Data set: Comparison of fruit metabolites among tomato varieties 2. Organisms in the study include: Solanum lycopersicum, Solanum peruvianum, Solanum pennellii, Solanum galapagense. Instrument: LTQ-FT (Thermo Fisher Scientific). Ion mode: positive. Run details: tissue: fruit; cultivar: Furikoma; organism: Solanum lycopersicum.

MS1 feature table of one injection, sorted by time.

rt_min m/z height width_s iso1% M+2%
51.00 470.358 1.0e4 22 - -
51.00 311.995 9.7e3 31 - -
51.00 381.031 6.4e3 11 - -
51.03 377.034 6.9e3 30 - -
51.10 787.610 2.3e4 246 - -
51.10 818.918 1.1e4 37 - -
51.10 352.322 1.0e4 19 - -
51.10 785.573 9.6e3 33 - -
51.10 810.887 8.6e3 50 - -
51.10 810.939 7.2e3 39 - -
51.13 380.043 6.3e3 37 - -
51.16 382.030 1.6e4 100 - -
51.19 381.036 2.5e4 19 - -
51.19 818.416 1.1e4 74 - -
51.22 309.998 2.1e4 19 - -
51.22 378.020 7.2e3 67 - -
51.22 740.525 6.8e3 13 - -
51.22 715.497 4.0e3 23 - -
51.25 810.605 2.6e4 59 - -
51.25 1120.735 9.6e3 43 - -
51.25 1140.621 5.7e3 28 - -
51.28 811.402 1.1e4 26 - -
51.28 714.482 6.7e3 19 - -
51.28 1139.697 4.6e3 19 - -
51.31 784.557 7.4e3 13 - -
51.35 609.064 3.7e3 15 - -
51.38 308.001 2.7e4 13 - -
51.38 381.036 2.4e4 26 - -
51.38 784.605 7.7e3 63 - -
51.47 1132.744 7.5e3 26 - -
51.50 714.493 1.2e4 48 - -
51.53 784.570 1.5e4 101 - -
51.53 540.623 7.8e3 32 - -
51.53 1118.689 6.8e3 30 98 -
51.53 380.042 6.2e3 35 - -
51.56 715.513 3.2e4 81 24 -
51.56 730.541 1.7e4 89 52 -
51.56 811.607 9.2e3 35 - -
51.56 773.593 8.1e3 35 - -
51.56 469.348 6.7e3 35 - -
51.56 376.050 6.4e3 46 - -
51.59 309.998 3.1e4 35 - -
51.59 810.399 1.9e4 20 - -
51.59 540.604 1.4e4 9 70 -
51.59 716.552 1.1e4 22 - -
51.59 1141.625 7.6e3 9 - -
51.59 610.212 7.0e3 21 - -
51.59 1123.718 6.3e3 33 - -
51.59 1102.664 6.1e3 21 - -
51.66 732.556 8.1e3 11 - -
51.66 787.591 4.8e3 34 - -
51.66 759.594 4.7e3 18 - -
51.69 784.622 4.7e3 15 - -
51.72 376.023 5.9e3 41 - -
51.72 235.202 3.6e3 15 - -
51.75 469.347 6.8e3 31 - -
51.75 541.616 6.7e3 30 - -
51.78 758.555 1.5e4 38 - -
51.78 235.176 8.5e3 48 - -
51.81 540.604 1.1e4 26 - -
51.90 714.525 5.9e3 79 - -
51.93 541.283 2.5e4 174 - -
51.93 381.036 2.0e4 22 - -
51.99 786.590 1.3e4 44 - -
51.99 1255.541 9.2e3 75 - -
51.99 1125.649 7.3e3 27 - -
51.99 784.605 6.7e3 16 - -
51.99 540.957 4.2e3 35 - -
52.02 382.030 1.4e4 13 - -
52.02 1159.757 1.0e4 27 - -
52.02 378.020 6.9e3 48 - -
52.02 758.588 6.5e3 18 - -
52.02 608.269 5.7e3 35 - -
52.12 1139.695 5.6e3 40 - -
52.14 308.001 2.4e4 59 - -
52.14 1253.539 1.9e4 62 64 -
52.14 540.939 1.0e4 42 - -
52.14 470.358 9.9e3 66 - -
52.14 1119.690 6.6e3 26 - -
52.14 756.540 5.6e3 16 - -
52.20 266.233 1.2e4 33 - -
52.20 1120.736 7.3e3 11 - -
52.23 810.373 5.0e3 7 - -
52.26 235.176 8.4e3 18 - -
52.30 381.036 2.2e4 28 - -
52.30 1139.616 1.7e4 18 40 -
52.30 811.403 7.5e3 16 - -
52.33 378.039 4.0e4 35 - -
52.33 1141.665 2.1e4 213 - -
52.33 611.278 8.9e3 38 - -
52.33 415.198 6.7e3 13 - -
52.36 818.917 9.6e3 55 - -
52.36 960.666 6.8e3 31 - -
52.39 415.198 5.6e3 18 - -
52.42 609.240 6.8e3 89 - -
52.42 1101.664 6.7e3 15 - -
52.42 541.274 4.2e3 11 - -
52.48 610.305 7.3e3 20 - -
52.54 308.001 2.2e4 33 - -
52.54 600.420 1.6e4 17 - -
52.54 1103.707 7.4e3 13 - -
52.54 235.168 4.1e3 13 - -
52.60 379.044 6.6e3 70 - -
52.60 376.023 5.5e3 77 - -
52.60 1139.697 3.6e3 13 - -
52.63 309.998 2.0e4 7 - -
52.63 380.043 7.3e3 28 - -
52.66 810.940 8.0e3 44 - -
52.66 235.175 6.4e3 9 - -
52.70 818.416 9.2e3 48 - -
52.70 540.604 8.4e3 24 - -
52.70 377.046 6.9e3 77 - -
52.73 617.410 6.9e3 19 - -
52.76 617.423 2.8e4 22 43 -
52.76 1102.667 3.9e3 15 - -
52.79 599.412 3.9e4 26 28 -
52.79 266.233 1.2e4 33 - -
52.79 539.618 9.4e3 17 35 -
52.79 628.502 6.3e3 11 - -
52.82 378.041 3.9e4 9 - -
52.82 309.998 2.0e4 20 - -
52.82 599.400 5.7e3 18 - -
52.82 377.033 5.1e3 17 - -
52.85 1124.752 6.3e3 9 - -
52.85 1225.709 5.8e3 20 110 -
52.91 308.001 2.5e4 99 - -
52.91 1118.683 8.8e3 17 79 -
52.91 610.215 5.3e3 26 - -
52.94 643.590 6.1e3 13 - -
52.94 607.255 4.6e3 20 - -
52.98 378.039 3.7e4 30 - -
53.01 382.030 1.3e4 63 - -
53.04 381.036 2.1e4 73 - -
53.04 758.552 5.5e3 15 - -
53.10 1225.798 1.4e4 22 62 -
53.10 297.290 1.3e4 13 - -
53.10 811.402 8.8e3 43 - -
53.10 810.386 7.8e3 38 - -
53.10 540.938 6.1e3 13 - -
53.10 1139.696 5.2e3 26 - -
53.10 378.020 5.1e3 32 - -
53.13 249.206 7.7e3 51 - -
53.13 1123.750 5.5e3 28 - -
53.16 611.273 5.9e3 17 - -
53.19 553.264 1.1e4 82 - -
53.22 266.233 1.0e4 21 - -
53.28 382.030 1.1e4 15 - -
53.28 714.509 7.0e3 9 - -
53.28 608.269 5.5e3 20 - -
53.31 309.998 2.0e4 40 - -
53.31 540.604 5.7e3 19 - -
53.35 611.275 4.7e3 29 - -
53.38 1123.748 6.0e3 9 - -
53.41 794.562 9.5e3 25 - -
53.41 615.487 3.7e3 15 - -
53.44 815.510 7.8e3 23 - -
53.47 799.536 1.2e4 33 - -
53.47 777.532 5.1e3 22 - -
53.51 1385.838 7.2e3 24 - -
53.54 777.556 2.2e4 23 56 -
53.57 615.501 3.2e4 25 43 19
53.57 795.586 3.1e4 31 - -
53.57 379.046 5.7e3 14 - -
53.57 800.540 4.5e3 25 - -
53.60 408.254 1.1e4 25 - -
53.64 1386.839 7.9e3 25 - -
53.64 610.215 5.3e3 18 - -
53.64 378.020 3.8e3 33 - -
53.67 1133.749 1.0e4 56 - -
53.67 779.552 4.1e3 21 - -
53.70 377.043 5.6e4 8 - -
53.70 282.280 2.7e4 8 - -
53.70 409.262 1.3e4 37 - -
53.70 1118.687 7.4e3 14 - -
53.70 797.581 6.7e3 18 - -
53.70 784.570 4.3e3 29 - -
53.74 618.519 1.6e4 29 - -
53.74 798.543 6.1e3 27 116 -
53.77 1387.850 1.1e4 39 95 -
53.77 1132.745 1.0e4 35 - -
53.77 1199.696 9.2e3 54 - -
53.80 779.572 2.9e4 33 44 -
53.80 1101.659 6.4e3 37 - -
53.80 409.256 6.0e3 21 - -
53.80 1119.688 5.1e3 16 - -
53.80 797.536 5.1e3 12 - -
53.83 617.516 3.5e4 39 - -
53.83 796.579 1.2e4 50 - -
53.83 786.607 7.8e3 52 - -
53.83 409.763 7.0e3 23 - -
53.83 1387.781 4.7e3 14 - -
53.87 801.552 1.9e4 37 35 -
53.90 380.043 6.5e3 58 - -
53.93 817.526 1.1e4 31 - -
53.93 810.614 1.0e4 39 - -
53.93 625.277 7.1e3 14 - -
53.93 811.383 4.5e3 14 - -
53.99 1200.202 1.2e4 43 - -
53.99 1200.702 7.0e3 31 - -
53.99 1103.707 5.6e3 27 - -
54.06 309.998 2.3e4 42 - -
54.06 382.030 1.3e4 41 - -
54.06 469.348 9.4e3 64 - -
54.06 377.046 7.0e3 33 - -
54.06 609.314 5.8e3 25 - -
54.09 1120.734 7.5e3 35 - -
54.09 714.508 5.2e3 11 - -
54.12 1123.643 3.6e4 155 - -
54.12 1140.622 7.9e3 24 - -
54.12 810.938 6.7e3 21 - -
54.12 1123.743 5.5e3 13 - -
54.16 266.233 1.3e4 46 - -
54.19 610.214 7.3e3 25 - -
54.28 1140.663 5.8e4 592 - -
54.28 1124.646 2.4e4 169 49 -
54.28 818.917 8.4e3 23 - -
54.28 236.178 4.0e3 34 - -
54.34 378.039 3.6e4 61 15 -
54.34 237.188 6.8e3 17 - -
54.37 1126.693 1.1e4 99 - -
54.40 553.598 9.7e3 58 - -
54.40 784.605 4.5e3 22 - -
54.44 1254.541 1.0e4 32 - -
54.44 378.020 5.7e3 35 - -
54.44 376.023 5.3e3 67 - -
54.44 1118.688 5.1e3 35 - -
54.44 607.254 3.4e3 13 - -
54.47 608.268 6.4e3 34 - -
54.47 787.610 5.6e3 15 - -
54.47 609.311 4.6e3 28 - -
54.50 381.036 2.0e4 41 - -
54.50 470.358 1.1e4 60 - -
54.53 282.280 1.0e4 22 - -
54.53 266.233 9.7e3 30 - -
54.53 810.604 5.6e3 17 - -
54.53 541.272 5.5e3 11 - -
54.53 810.953 4.9e3 24 - -
54.56 1123.745 6.1e3 28 - -
54.56 714.509 5.3e3 28 - -
54.59 611.277 4.1e3 19 - -
54.65 308.001 2.3e4 21 - -
54.69 1255.537 7.3e3 26 - -
54.69 235.175 4.4e3 22 - -
54.72 382.030 1.3e4 62 - -
54.75 786.607 9.3e3 22 - -
54.75 1119.691 6.5e3 39 - -
54.75 1140.624 5.4e3 22 - -
54.75 377.033 4.1e3 17 - -
54.75 309.993 3.8e3 13 - -
54.78 1256.541 6.2e3 9 - -
54.84 308.001 2.1e4 11 - -
54.84 1125.727 3.7e3 11 - -
54.87 611.278 5.9e3 7 - -
54.87 612.210 5.2e3 26 - -
54.90 1132.744 7.5e3 30 113 -
54.90 607.254 5.6e3 11 - -
54.90 271.189 5.6e3 35 - -
54.90 1123.536 3.9e3 17 - -
54.93 1120.735 7.5e3 22 - -
54.96 1125.691 3.8e4 186 - -
54.99 811.496 4.3e3 13 - -
55.06 553.269 5.6e4 15 77 -
55.06 540.628 9.7e3 9 - -
55.09 553.264 3.8e4 21 116 -
55.09 415.199 2.6e4 24 - -
55.09 415.451 1.9e4 10 - -
55.09 379.035 1.5e4 16 - -
55.09 545.945 1.1e4 13 - -
55.09 1080.229 7.7e3 11 - -
55.11 540.604 2.0e4 10 101 -
55.11 1114.559 1.3e4 22 105 -
55.11 378.020 6.2e3 10 - -
55.17 811.384 1.0e4 15 - -
55.17 553.253 9.7e3 18 - -
55.17 1102.666 6.1e3 17 - -
55.17 1115.017 5.9e3 8 - -
55.19 558.588 1.2e4 68 - -
55.25 309.006 4.9e4 14 - -
55.25 310.998 8.0e3 19 - -
55.25 811.455 3.8e3 16 - -
55.30 311.002 5.1e4 12 - -
55.30 312.999 1.7e4 33 - -
55.30 558.923 9.5e3 14 - -
55.30 818.392 4.6e3 14 - -
55.32 267.951 4.6e4 9 - -
55.32 311.992 2.1e4 64 - -
55.32 1217.573 1.7e4 41 - -
55.32 313.993 1.3e4 12 - -
55.40 312.001 4.3e3 49 - -
55.40 610.244 3.8e3 16 - -
55.43 1102.710 4.1e4 94 - -
55.43 829.394 3.2e4 44 - -
55.43 570.328 2.6e4 13 - -
55.43 819.422 2.1e4 12 - -
55.43 269.949 1.8e4 17 - -
55.43 834.419 1.6e4 8 - -
55.43 1115.568 1.3e4 49 - -
55.43 810.952 1.2e4 45 - -
55.43 811.904 9.9e3 43 - -
55.43 541.285 7.6e3 10 - -
55.43 265.951 6.7e3 36 - -
55.43 610.316 6.2e3 34 - -
55.43 548.276 6.0e3 14 - -
55.45 1218.579 1.2e4 33 - -
55.51 579.272 6.4e3 60 - -
55.51 265.956 4.6e3 16 - -
55.64 811.456 5.8e3 11 - -
55.64 810.845 4.2e3 30 - -
55.66 1115.064 1.3e4 36 - -
55.66 380.033 1.1e4 20 - -
55.66 818.899 7.6e3 11 - -
55.66 280.006 5.7e3 16 - -
55.66 1080.560 5.6e3 16 - -
55.66 540.939 2.8e3 22 - -
55.69 810.470 3.2e3 24 - -
55.69 311.005 3.0e3 16 - -
55.77 312.999 1.2e4 32 - -
55.79 269.948 1.3e4 13 - -
55.79 547.938 5.9e3 17 - -
55.79 307.991 5.6e3 33 - -
55.79 570.311 2.4e3 11 - -
55.82 810.379 2.7e4 9 97 -
55.82 810.345 7.6e3 49 - -
55.82 818.396 3.9e3 61 - -
55.85 1218.567 2.0e4 28 - -
55.85 1118.730 1.5e4 16 63 -
55.85 1361.275 1.1e4 35 - -
55.85 380.033 1.1e4 19 - -
55.85 1140.664 1.1e4 38 - -
55.85 553.588 7.7e3 54 - -
55.85 1361.767 7.3e3 25 - -
55.85 1217.511 4.5e3 58 - -
55.90 269.949 1.4e4 16 - -
55.90 308.009 3.5e3 8 - -
55.92 1123.643 4.2e3 30 - -
55.98 311.002 4.7e4 24 - -
55.98 837.380 4.5e3 9 - -
55.98 810.973 3.8e3 30 - -
56.00 377.042 6.2e3 21 - -
56.03 821.412 5.3e3 41 - -
56.03 609.221 3.2e3 16 - -
56.06 235.179 2.3e4 33 - -
56.06 236.184 2.3e4 17 - -
56.06 307.991 4.2e3 32 - -
56.08 379.041 6.3e3 11 - -
56.08 1218.513 4.5e3 20 - -
56.08 540.940 3.0e3 22 - -
56.08 235.175 2.8e3 24 - -
56.16 308.978 3.3e3 17 - -
56.19 1103.720 7.4e3 25 - -
56.19 610.245 3.4e3 11 - -
56.22 810.939 1.5e4 13 - -
56.24 553.600 1.9e4 25 - -
56.27 1080.564 4.4e3 19 - -
56.27 1101.760 2.8e3 19 - -
56.29 610.263 8.7e3 14 - -
56.32 236.185 2.4e4 11 - -
56.37 313.992 1.2e4 11 - -
56.37 1115.055 9.4e3 11 - -
56.37 268.955 5.5e3 33 - -
56.37 578.313 3.9e3 21 - -
56.40 269.949 1.4e4 27 - -
56.40 1218.580 1.1e4 47 - -
56.40 1361.270 8.2e3 16 - -
56.42 311.002 4.7e4 22 - -
56.42 376.040 4.0e4 43 - -
56.42 834.418 1.3e4 25 - -
56.42 641.274 4.5e3 11 - -
56.42 818.899 3.5e3 16 - -
56.42 610.244 3.4e3 13 - -
56.45 610.317 4.2e3 43 - -
56.56 810.974 4.8e3 14 - -
56.56 309.987 3.1e3 41 - -
56.58 265.955 4.0e4 11 - -
56.61 376.041 5.1e4 8 - -
56.61 540.951 3.9e4 6 - -
56.61 570.331 3.3e4 8 - -
56.61 553.602 2.8e4 9 - -
56.61 553.936 1.3e4 11 - -
56.61 541.284 1.1e4 6 - -
56.61 1217.547 9.8e3 13 - -
56.61 811.390 8.3e3 9 58 -
56.61 378.032 8.1e3 9 - -
56.61 553.585 4.3e3 22 - -
56.74 810.942 1.5e4 14 - -
56.74 269.949 1.5e4 19 - -
56.74 553.252 5.0e3 14 - -
56.77 1118.734 1.0e4 13 - -
56.77 1140.661 6.9e3 10 - -
56.77 1218.514 3.2e3 10 - -
56.79 307.991 3.6e3 25 - -
